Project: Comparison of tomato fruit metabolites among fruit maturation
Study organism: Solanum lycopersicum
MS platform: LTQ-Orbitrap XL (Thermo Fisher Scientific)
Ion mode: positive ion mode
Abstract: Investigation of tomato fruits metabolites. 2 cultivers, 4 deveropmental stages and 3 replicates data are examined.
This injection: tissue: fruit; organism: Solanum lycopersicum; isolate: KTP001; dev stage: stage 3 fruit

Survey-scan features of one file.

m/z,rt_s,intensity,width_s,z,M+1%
578.276,1944,3.5e4,33,-,-
199.215,1946,6.9e4,22,-,-
239.164,1946,3.4e4,64,-,-
578.234,1948,4.2e4,35,3,54
352.233,1948,4.1e4,205,-,-
288.180,1954,3.9e4,157,-,-
578.397,1954,3.4e4,15,-,-
578.251,1958,5.5e4,11,-,-
578.329,1958,3.8e4,7,-,-
151.096,1959,3.6e4,33,-,-
273.254,1972,1.4e5,34,-,-
193.159,1974,6.6e4,34,-,-
436.342,1974,4.2e4,72,-,-
211.169,1975,4.8e4,32,-,-
578.084,1975,4.5e4,7,-,-
229.199,1977,1.9e5,36,-,-
327.055,1977,6.0e4,18,-,-
235.184,1977,6.0e4,19,-,-
175.148,1979,7.7e4,28,-,-
260.222,1979,3.5e4,14,-,-
578.390,1981,5.1e4,5,-,-
327.063,1982,4.6e4,9,-,-
327.049,1986,5.8e4,14,-,-
578.381,1988,4.5e4,11,-,-
255.159,1990,5.3e4,328,-,-
290.196,1990,4.5e4,142,-,-
327.043,1991,5.4e4,14,-,-
104.071,1991,3.7e4,22,-,-
199.212,1993,6.5e4,25,-,-
306.191,1993,5.4e4,80,-,-
235.186,1995,9.4e4,15,-,-
195.088,1997,3.0e5,289,-,-
327.065,1997,5.8e4,11,-,-
578.408,1997,4.1e4,7,-,-
235.175,2001,4.5e4,48,-,-
235.184,2002,6.9e4,15,-,-
327.069,2002,5.0e4,13,-,-
199.209,2002,3.9e4,20,-,-
578.604,2006,4.2e4,11,-,-
199.217,2008,5.1e4,22,-,-
327.051,2010,4.7e4,15,-,-
327.056,2012,5.3e4,17,-,-
327.061,2021,5.0e4,17,-,-
364.233,2021,4.8e4,94,-,-
578.226,2023,3.7e4,34,-,-
577.373,2025,1.3e5,11,1,40
235.176,2025,5.6e4,32,-,-
327.074,2027,4.7e4,17,-,-
158.003,2031,3.0e5,621,-,-
199.211,2031,5.9e4,11,-,-
235.187,2038,3.6e4,36,-,-
199.205,2042,3.8e4,13,-,-
327.063,2044,5.7e4,22,-,-
219.187,2044,5.0e4,17,-,-
578.101,2045,3.7e4,19,-,-
199.210,2047,6.9e4,22,-,-
327.074,2049,6.0e4,11,-,-
327.069,2049,4.9e4,32,-,-
235.175,2055,5.8e4,30,-,-
578.256,2060,3.4e4,43,-,-
304.175,2062,4.0e4,12,-,-
235.187,2069,3.4e4,30,-,-
199.211,2072,7.2e4,30,-,-
190.064,2072,3.9e4,31,-,-
578.535,2072,3.7e4,12,-,-
190.056,2072,3.6e4,31,-,-
253.091,2072,3.6e4,14,-,-
190.059,2072,3.5e4,59,-,-
190.044,2072,3.4e4,31,-,-
190.068,2072,3.4e4,37,-,-
327.053,2074,4.1e4,8,-,-
578.317,2077,3.8e4,15,-,-
420.259,2079,4.1e4,33,-,-
274.165,2081,3.6e4,15,-,-
327.029,2084,4.5e4,11,-,-
578.425,2086,4.6e4,9,-,-
102.090,2090,4.6e4,11,-,-
578.382,2101,3.4e4,20,-,-
199.208,2103,6.7e4,33,-,-
235.176,2103,4.6e4,50,-,-
199.206,2107,4.8e4,54,-,-
327.016,2108,5.4e4,11,-,-
199.208,2112,5.8e4,29,-,-
327.033,2116,4.5e4,17,-,-
327.021,2118,4.4e4,17,-,-
578.265,2122,4.0e4,33,-,-
578.214,2129,3.9e4,5,-,-
578.237,2131,4.0e4,43,-,-
327.006,2132,5.1e4,19,-,-
199.202,2132,5.0e4,25,-,-
409.162,2134,5.8e4,15,1,18
578.303,2134,3.8e4,43,-,-
474.248,2136,1.1e5,17,1,31
281.102,2136,7.2e4,17,1,16
199.205,2136,6.4e4,15,-,-
165.076,2136,5.4e4,15,-,-
766.204,2136,5.1e4,21,1,44
790.380,2136,4.8e4,13,1,56
105.070,2137,1.7e5,17,1,9
762.211,2137,1.6e5,21,1,41
